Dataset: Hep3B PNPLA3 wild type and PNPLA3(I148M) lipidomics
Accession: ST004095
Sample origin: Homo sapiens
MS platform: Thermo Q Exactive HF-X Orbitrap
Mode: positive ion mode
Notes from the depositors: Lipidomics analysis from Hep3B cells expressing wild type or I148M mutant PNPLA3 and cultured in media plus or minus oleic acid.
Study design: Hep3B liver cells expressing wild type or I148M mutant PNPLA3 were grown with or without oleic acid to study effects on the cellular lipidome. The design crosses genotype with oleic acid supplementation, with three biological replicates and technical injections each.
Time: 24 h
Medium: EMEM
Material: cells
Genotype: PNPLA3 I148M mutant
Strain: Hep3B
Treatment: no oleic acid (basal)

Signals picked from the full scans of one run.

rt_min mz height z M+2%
19.39 481.4246 8.5e5 - -
19.39 1657.4271 8.0e5 1 71
19.39 1632.4165 7.6e5 1 -
19.39 510.4592 7.4e5 - -
19.39 895.8395 6.7e5 - -
19.39 223.6844 5.4e5 - -
19.39 781.6668 5.2e5 - -
19.39 223.6904 5.1e5 - -
19.39 725.6549 5.0e5 - -
19.41 915.6833 6.9e6 1 -
19.41 924.7643 4.3e6 1 -
19.41 910.7776 2.2e6 - -
19.41 1773.4837 1.1e6 - -
19.41 759.6436 9.7e5 - -
19.41 878.7299 9.5e5 - -
19.41 802.6391 7.7e5 - -
19.41 621.4872 7.7e5 - -
19.41 546.2848 6.7e5 - -
19.41 790.5890 5.8e5 - -
19.42 778.7651 1.2e6 - -
19.42 804.7797 8.5e5 - -
19.42 902.6284 7.1e5 - -
19.43 848.7334 6.7e5 - -
19.45 839.6982 5.0e5 - -
19.46 1022.8168 8.7e5 1 -
19.46 958.7852 6.6e5 1 -
19.48 925.7247 7.0e6 1 -
19.48 996.8009 4.1e6 1 -
19.48 941.6994 2.8e6 1 -
19.48 951.7406 2.5e6 1 32
19.48 1565.4125 2.0e6 1 64
19.48 887.7089 1.4e6 1 -
19.48 967.7145 1.1e6 1 42
19.48 863.7089 1.1e6 1 25
19.48 1548.3863 9.0e5 1 -
19.48 682.6148 7.3e5 - -
19.48 853.6674 7.3e5 1 -
19.48 913.7258 6.4e5 1 -
19.48 1528.4184 5.1e5 - -
19.48 1001.7554 5.0e5 - -
19.49 837.6934 2.5e6 1 -
19.49 977.8020 1.1e6 - -
19.49 931.9155 8.0e5 1 -
19.49 516.5141 6.8e5 - -
19.49 888.7643 6.0e5 1 -
19.49 963.8148 4.9e5 - -
19.51 856.7388 6.6e6 1 -
19.51 369.3513 2.4e6 1 -
19.51 861.6943 7.6e5 - -
19.51 848.7692 6.7e5 - -
19.51 961.7970 5.5e5 - -
19.52 970.7856 3.4e6 1 -
19.52 968.9170 2.2e6 1 28
19.52 951.8837 1.6e6 1 37
19.52 1395.0071 1.6e6 1 42
19.52 419.3153 1.2e6 - -
19.52 977.7549 7.4e5 - -
19.52 383.3304 6.5e5 - -
19.52 1403.9960 6.3e5 - -
19.54 1421.0205 3.4e6 1 46
19.54 217.1045 9.2e5 - -
19.54 1451.9872 5.9e5 - -
19.54 984.8013 5.8e5 1 -
19.54 1002.8120 5.6e5 - -
19.55 1267.1520 8.7e5 - -
19.55 838.7485 7.7e5 - -
19.57 1250.1356 1.4e6 1 -
19.57 969.8356 1.4e6 1 -
19.57 879.7419 5.6e5 - -
19.57 979.8137 5.6e5 - -
19.58 1447.0363 6.7e6 1 43
19.58 1473.0512 5.6e6 1 41
19.58 917.6985 3.7e6 1 25
19.58 952.7952 3.2e6 1 26
19.58 927.7375 2.5e6 1 -
19.58 901.7703 1.8e6 - -
19.58 1456.0244 9.7e5 - -
19.58 951.8041 9.1e5 - -
19.58 760.6753 8.7e5 - -
19.58 218.2112 7.5e5 - -
19.58 739.7030 5.7e5 - -
19.58 1006.8626 5.4e5 - -
19.58 391.2835 5.4e5 - -
19.60 891.6838 5.7e6 1 22
19.60 926.7797 4.6e6 1 20
19.60 925.7918 4.0e6 - -
19.60 865.6685 3.3e6 1 -
19.60 886.7807 1.9e6 - -
19.60 1724.4832 1.7e6 - -
19.60 912.8013 1.5e6 1 -
19.60 599.5038 1.4e6 1 -
19.60 1749.4909 1.1e6 1 83
19.60 943.7109 1.1e6 - -
19.60 1430.0096 9.8e5 1 -
19.60 863.2904 8.9e5 - -
19.60 878.3159 8.9e5 - -
19.60 551.5018 8.3e5 - -
19.60 880.7475 8.3e5 - -
19.60 651.5345 5.5e5 - -
19.61 597.4874 1.5e6 1 -
19.61 1000.8209 1.1e6 - -
19.61 625.5186 1.0e6 - -
19.61 938.8168 8.1e5 - -
19.61 679.6344 6.8e5 - -
19.61 230.1236 5.2e5 - -
19.63 1673.4617 3.5e6 1 -
19.63 718.6458 3.0e6 - -
19.63 1647.4458 2.1e6 1 -
19.63 868.6857 1.3e6 - -
19.63 761.5868 1.2e6 - -
19.64 841.6679 6.6e6 - -
19.64 843.6720 1.6e6 - -
19.64 1654.4154 1.6e6 - -
19.64 672.5251 7.1e5 - -
19.66 1628.3968 3.7e6 1 63
19.66 821.8145 2.7e6 - -
19.66 827.6548 2.7e6 1 -
19.66 603.5343 2.6e6 1 -
19.66 803.7117 1.5e6 - -
19.67 815.6525 6.3e6 1 26
19.67 1602.3797 5.5e6 1 70
19.67 520.5086 3.9e6 - -
19.67 1592.3437 1.7e6 1 -
19.67 795.1330 1.3e6 - -
19.67 821.1664 1.1e6 - -
19.67 452.3943 1.1e6 - -
19.67 313.2734 9.3e5 - -
19.67 703.6552 8.7e5 - -
19.69 1576.3634 6.0e6 1 61
19.69 788.2182 4.2e6 - -
19.69 801.3099 3.9e6 - -
19.69 789.2066 2.2e6 - -
19.69 802.3265 2.0e6 - -
19.69 814.9001 1.8e6 - -
19.69 1618.3570 1.5e6 1 -
19.69 556.4416 1.2e6 - -
19.70 1519.3829 7.1e6 1 66
19.70 1550.3512 4.4e6 1 60
19.70 214.4443 3.2e6 - -
19.70 837.7719 2.9e6 - -
19.70 683.6568 1.6e6 - -
19.70 205.1861 1.3e6 - -
19.70 205.1808 1.3e6 - -
19.70 246.1010 1.2e6 - -
19.70 205.4320 8.7e5 - -
19.71 1627.4564 2.1e6 - -
19.71 565.5665 1.1e6 - -
19.71 717.6129 9.0e5 - -
19.73 842.6719 4.1e6 - -
19.73 825.7374 3.6e6 - -
19.73 813.9119 2.9e6 - -
19.73 789.6370 2.9e6 1 -
19.73 996.8008 2.6e6 1 -
19.73 600.4679 1.2e6 - -
19.73 874.7278 1.2e6 - -
19.76 1655.4187 2.6e6 - -
19.76 1752.5080 1.7e6 - -
19.76 855.0186 1.2e6 - -
19.76 438.3788 8.8e5 - -
19.76 1471.0363 8.5e5 - -
19.76 571.4604 7.4e5 - -
19.77 573.4874 6.9e6 1 -
19.77 902.7793 5.9e6 1 -
19.77 1675.4728 4.1e6 1 72
19.77 601.5186 3.8e6 - -
19.77 917.6994 3.5e6 1 -
19.77 952.7949 3.2e6 1 -
19.77 1725.4907 2.8e6 1 63
19.77 658.5958 2.0e6 - -
19.77 623.5031 1.8e6 - -
19.77 839.5986 1.8e6 - -
19.77 700.6063 1.7e6 - -
19.77 854.0022 1.6e6 - -
19.77 807.7265 1.1e6 - -
19.77 1732.4551 8.4e5 - -
19.77 840.5885 8.3e5 - -
19.77 1647.4443 7.3e5 - -
19.77 761.5875 5.8e5 - -
19.79 867.6841 5.1e6 - -
19.79 1699.4761 3.4e6 1 -
19.79 853.7175 2.7e6 1 -
19.79 824.7515 1.8e6 - -
19.79 419.3152 1.7e6 - -
19.79 679.6346 1.2e6 - -
19.79 1680.4295 1.1e6 1 70
19.79 1706.4386 1.1e6 - -
19.79 537.5350 9.4e5 - -
19.79 701.5821 8.6e5 - -
19.79 211.6849 8.1e5 - -
19.79 686.6573 8.0e5 - -
19.79 424.3630 6.6e5 - -
19.79 663.6394 6.3e5 - -
19.80 597.4871 2.3e6 1 -
19.80 1267.1613 2.3e6 1 -
19.80 1250.1362 2.2e6 1 62
19.80 746.5629 1.0e6 - -
19.80 688.5199 7.3e5 - -
19.82 1024.8321 6.4e6 1 34
19.82 891.6831 3.8e6 1 -
19.82 926.7802 3.2e6 1 -
19.82 1230.1665 7.2e5 - -
19.83 746.6585 3.3e6 - -
19.83 1003.7720 1.2e6 - -
19.83 512.4153 1.1e6 - -
19.83 1027.9114 9.5e5 - -
19.83 1612.4469 9.4e5 - -
19.83 667.6616 5.2e5 - -
19.83 579.5260 5.1e5 - -
19.85 369.3513 7.8e5 - -
19.85 512.3006 7.6e5 - -
19.85 1586.4312 6.1e5 - -
19.86 868.6871 2.6e6 1 -
19.86 1707.4478 9.6e5 - -
19.86 271.1514 8.3e5 - -
19.86 234.0970 7.7e5 - -
19.86 256.2632 5.8e5 - -
19.86 538.4910 5.6e5 - -
19.86 703.5398 5.4e5 - -
19.88 893.6989 3.8e6 1 27
19.88 928.7951 3.4e6 1 32
19.88 889.7267 2.0e6 1 -
19.88 955.8138 9.1e5 - -
19.88 730.6608 8.6e5 - -
19.88 504.0410 8.4e5 - -
19.88 713.6553 6.9e5 - -
19.88 743.6769 6.7e5 - -
19.88 211.1327 5.4e5 - -
19.89 313.3211 1.7e6 - -
19.89 1728.5051 1.6e6 - -
19.89 920.7167 1.0e6 - -
19.89 855.7424 9.9e5 - -
19.89 672.5253 9.1e5 - -
19.89 227.0701 7.3e5 - -
19.89 1006.8596 6.3e5 - -
19.90 985.8799 2.6e6 - -
19.90 759.6725 2.4e6 - -
19.90 704.6302 1.8e6 - -
19.90 915.7408 1.4e6 1 -
19.90 960.8018 1.1e6 - -
19.90 829.7268 9.6e5 - -
19.90 726.6916 9.4e5 - -
19.90 604.5382 9.4e5 - -
19.90 627.5348 5.4e5 - -
19.92 953.7563 5.2e6 1 17
19.92 589.5185 3.8e6 1 -
19.92 855.6839 3.6e6 1 -
19.92 599.5033 2.3e6 1 -
19.92 969.7307 1.8e6 - -
19.92 1449.0516 1.8e6 1 -
19.92 1004.8275 1.7e6 - -
19.92 1611.4428 1.1e6 - -
19.93 890.7786 4.9e6 1 -
19.93 1423.0360 3.5e6 1 46
19.93 1651.4744 3.4e6 1 64
19.93 1637.4597 2.1e6 1 54
19.93 1678.4934 1.7e6 - -
19.93 968.8832 1.4e6 - -
19.93 352.2455 1.0e6 - -
19.93 880.3565 7.7e5 - -
19.93 865.2816 7.3e5 - -
19.95 978.8115 5.3e6 1 -
19.95 1625.4596 4.8e6 1 54
19.95 944.7192 4.7e6 - -
19.95 1739.5075 4.7e6 1 92
19.95 943.7152 4.4e6 - -
19.95 1828.5375 3.0e6 1 -
19.95 1663.4743 2.6e6 1 67
19.95 964.8276 2.5e6 1 -
19.95 931.0299 2.3e6 - -
19.95 815.7821 2.3e6 1 -
19.95 963.8171 1.9e6 - -
19.95 932.0479 1.8e6 - -
19.95 649.5187 1.8e6 - -
19.95 1765.5219 1.6e6 1 -
19.95 841.8459 1.4e6 - -
19.95 827.7509 1.3e6 - -
19.95 815.5015 1.3e6 - -
19.95 230.6983 1.1e6 - -
19.95 1745.4632 1.1e6 - -
19.95 1000.8940 1.1e6 - -
19.95 584.4730 1.1e6 - -
19.95 716.5515 6.7e5 - -
19.96 523.4718 6.7e6 1 -
19.96 561.4876 4.5e6 1 -
19.96 864.7616 4.1e6 1 -
19.96 578.5219 3.7e6 - -
19.96 1599.4423 3.6e6 1 68
19.96 829.6681 2.2e6 1 -
19.96 482.4050 1.8e6 - -
19.96 914.6474 1.7e6 - -
19.96 1612.4477 1.7e6 - -
19.96 1631.4200 1.3e6 - -
19.96 230.6921 1.1e6 - -
19.96 282.2789 1.0e6 - -
19.96 230.9433 1.0e6 - -
19.96 231.0931 6.7e5 - -
19.98 1713.4903 5.4e6 1 77
19.98 509.4561 5.4e6 1 -
19.98 537.4878 5.3e6 1 -
19.98 1687.4765 4.0e6 1 -
19.98 1801.5247 3.1e6 1 108
19.98 214.4460 2.7e6 - -
19.98 1751.5063 1.7e6 1 -
19.98 892.7893 1.1e6 - -
19.98 1451.0616 7.4e5 - -
19.99 623.5031 5.7e6 1 -
19.99 1775.5079 3.7e6 1 79
19.99 879.7408 2.9e6 1 -
19.99 904.6689 2.3e6 - -
19.99 888.9739 2.3e6 - -
19.99 1725.4917 1.9e6 1 -
19.99 719.6490 1.8e6 - -
19.99 1573.4283 1.5e6 - -
19.99 1719.4519 1.5e6 1 -
19.99 224.1880 1.3e6 - -
19.99 889.9640 1.3e6 - -
19.99 628.4992 1.1e6 - -
19.99 1694.4406 1.1e6 - -
19.99 224.1946 1.1e6 - -
19.99 639.5817 8.9e5 - -
19.99 246.2425 7.6e5 - -
19.99 202.1807 6.4e5 - -
20.01 787.6786 3.5e6 1 -
20.01 1026.8484 2.9e6 1 32
20.01 939.8149 2.2e6 - -
20.01 962.8155 2.1e6 - -
20.01 537.5349 9.5e5 - -
20.01 667.6622 7.4e5 - -
20.02 205.0747 6.6e5 - -
20.04 881.6992 1.8e6 1 -
20.04 587.5028 1.4e6 - -
20.04 726.6900 8.4e5 - -
20.04 548.4754 6.9e5 - -
20.05 865.7253 5.6e6 1 20
20.05 825.6940 3.6e6 1 -
20.05 916.7943 2.1e6 1 -
20.05 891.7407 1.8e6 - -
20.05 394.3523 8.3e5 - -
20.05 600.4672 8.2e5 - -
20.05 708.6083 7.5e5 - -
20.07 745.6561 6.2e6 - -
20.07 955.7704 4.5e6 1 26
20.07 971.7455 1.9e6 - -
20.07 1006.8423 1.8e6 - -
20.07 271.1512 6.8e5 - -
20.07 739.7035 6.3e5 - -
20.08 945.7305 5.3e6 1 25
20.08 885.7730 4.5e6 - -
20.08 794.7234 1.9e6 - -
20.08 211.1327 6.0e5 - -
20.10 980.8261 5.7e6 1 24
20.10 966.8456 2.0e6 - -
20.10 653.5489 1.3e6 - -
20.10 1768.5408 1.1e6 - -
20.10 843.6814 7.5e5 - -
20.11 1831.5700 2.6e6 1 77
20.11 369.3512 1.5e6 - -
20.11 878.7799 1.2e6 - -
20.11 1007.8478 1.1e6 - -
20.11 468.3889 8.9e5 - -
20.13 1805.5528 4.7e6 1 93
20.13 683.6083 4.0e6 - -
20.13 940.8296 2.7e6 1 -
20.13 925.9132 1.8e6 - -
20.13 1811.5137 1.1e6 - -
20.13 1005.8553 9.1e5 - -
20.13 1858.5848 8.6e5 - -
20.13 231.1961 7.2e5 - -
20.13 231.2023 7.0e5 - -
20.14 1779.5379 5.9e6 1 -
20.14 625.5185 4.0e6 1 -
20.14 1753.5231 3.2e6 1 -
20.14 907.7747 1.8e6 1 -
20.14 651.5338 1.8e6 - -
20.14 1786.5047 1.3e6 - -
20.14 224.6983 8.7e5 - -
20.16 599.5031 3.6e6 - -
20.16 600.5064 2.4e6 - -
20.16 217.1045 1.2e6 - -
20.16 384.3258 1.2e6 - -
20.17 930.8101 3.8e6 - -
20.17 869.6992 2.7e6 - -
20.17 885.8237 2.2e6 - -
20.18 1703.5067 6.6e6 1 -
20.18 855.7342 3.3e6 - -
20.18 1666.4965 2.6e6 - -
20.18 1677.4907 2.3e6 1 -
20.20 214.4464 5.4e6 - -
20.20 841.5847 3.7e6 - -
20.20 856.0464 3.5e6 - -
20.20 302.7890 1.9e6 - -
20.22 842.5761 2.7e6 - -
20.22 857.0614 2.6e6 - -
20.22 212.1885 2.3e6 - -
20.23 205.6846 2.6e6 - -
20.23 212.1940 2.2e6 - -
20.23 212.4394 1.8e6 - -
20.25 1632.4259 5.6e6 1 57
20.25 1658.4432 4.7e6 1 -
20.25 843.6838 4.0e6 - -
